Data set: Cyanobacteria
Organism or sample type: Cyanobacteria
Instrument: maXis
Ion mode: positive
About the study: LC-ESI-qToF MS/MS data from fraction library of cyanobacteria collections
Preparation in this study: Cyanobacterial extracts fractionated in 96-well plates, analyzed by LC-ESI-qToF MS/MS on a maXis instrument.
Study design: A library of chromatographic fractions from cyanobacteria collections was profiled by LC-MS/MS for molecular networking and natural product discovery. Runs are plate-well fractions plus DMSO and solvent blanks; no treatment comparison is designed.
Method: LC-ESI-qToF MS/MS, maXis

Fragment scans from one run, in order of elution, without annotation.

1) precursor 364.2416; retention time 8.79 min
364.2368:999 221.1157:60 236.1280:42 346.8308:42 158.9628:37 332.2022:37 250.1610:33 263.1570:33 266.1489:33 279.2292:33 159.9646:31 303.2195:30 44.9763:29 170.0731:29 243.0752:29 362.2378:27

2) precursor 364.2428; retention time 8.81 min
158.9630:999 294.2327:913 362.1597:878 238.2554:775 140.0377:689 226.9486:689 189.0784:672 255.0230:672 235.1232:654 306.2129:654 169.0986:637 212.8366:620 277.1777:620 362.2314:620

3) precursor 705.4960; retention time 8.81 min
364.2361:999 366.2343:351 365.2389:327 367.2377:57

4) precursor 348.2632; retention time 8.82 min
346.2573:999 345.2560:546 123.1166:272 91.0619:175 291.2292:158 329.2234:146 323.2164:143 279.9648:132 308.9111:120 171.1130:117 107.0881:114 344.0011:114 145.0971:111 191.9741:108 232.9579:105 213.1620:102 264.2140:102 345.8163:93

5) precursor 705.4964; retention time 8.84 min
364.2361:999 366.2342:509 373.2661:342 365.2397:270 363.2849:165 374.2705:154 364.2864:101 359.2555:50 375.2658:40 367.2442:35 360.2581:35 571.2093:33 363.2261:32 405.2631:31

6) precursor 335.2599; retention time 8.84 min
206.9886:999 203.0189:886 141.0169:867 329.2054:867 278.1162:829 231.0359:811 95.0476:773 333.1858:773 315.2153:697 330.1992:697 333.2352:697 277.2161:660 295.2062:584

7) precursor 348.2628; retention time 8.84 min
348.2576:999 271.2448:199 293.2789:196 346.2327:173 312.3067:159 131.0047:153 333.2684:150 249.0416:136 299.2798:133 155.1059:127 195.0724:121 218.1866:121 237.1170:121 241.2046:121 196.0717:115 235.1259:110 309.2120:107 329.1945:107 204.9890:104 287.8660:104 306.1955:104 345.2498:104 91.0885:101 327.1069:101 346.2560:87

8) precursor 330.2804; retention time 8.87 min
265.1952:999 313.2768:981 204.8892:962 264.1234:962 287.1539:888 295.1894:851 166.0429:777 235.1992:777 298.0414:777 217.1881:758 109.1016:722 263.0215:703 265.2503:703 239.2426:684 161.1273:666 175.0065:666 215.0463:666 258.1635:647

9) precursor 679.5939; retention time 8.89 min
351.2851:999 677.4335:297 352.2889:264 613.4027:129 677.2999:109 270.1155:101 333.2845:101 209.2110:100 450.2984:98 111.1192:96 254.0642:96 313.2432:94 165.1286:92 207.0918:92 392.3044:90 535.5123:90 546.3073:90 239.1627:88 347.2416:88 370.1721:88 407.2352:88 594.3235:88 515.7679:87 325.1768:85 589.3506:85 368.2813:83 382.0865:83 342.2500:81 361.3245:81 311.1858:79 336.1138:79 354.2805:79 364.2322:79 373.2668:79 479.1980:79 676.3968:79

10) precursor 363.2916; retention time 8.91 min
361.2571:999 158.9636:812 303.2271:723 281.2453:615 344.0566:544 360.2509:517 235.1618:482 263.1250:473 343.3150:464 211.0692:446 123.0754:437 283.2449:437 288.0959:428 343.7872:428 111.1360:410 143.0831:410 261.7578:410 235.1246:401 279.2295:401 315.1884:401 111.1137:384 205.1230:384 222.1617:384 289.0832:384 172.1196:375 278.9003:375 286.3140:375 350.2609:375 258.2276:366 293.2879:366 239.2305:357 292.2662:357 323.7133:357 333.1913:357 167.0883:348 222.1945:348

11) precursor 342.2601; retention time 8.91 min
340.3904:999 116.1152:488 263.0637:411 301.2182:403 204.9634:387 227.0826:387 171.1626:364 310.3087:364 340.1722:364 217.0856:341 163.0761:333 293.1857:325 307.2619:325 298.3269:310 339.2519:310 325.2267:294 51.8939:279 314.1950:279 322.3083:279 172.9510:271 340.2575:248

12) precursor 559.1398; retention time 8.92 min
559.1316:999 301.2101:182 557.3932:138 557.3610:120 557.4386:120 431.1992:112 164.0740:99 227.2098:99 247.0418:99 97.1019:97 556.1862:96 268.9849:94 214.0726:92 231.1389:88 245.1123:88 409.3064:88 302.2177:86 364.3006:85 188.0536:81 534.3339:81 536.3234:81 224.1749:79 299.0610:79 403.1286:77 515.2121:77 527.2172:77 216.0516:75 305.1134:74 331.2274:74 358.2175:74 556.4866:74 121.0599:72 441.2927:72 541.3455:72 545.3726:72 216.9273:70
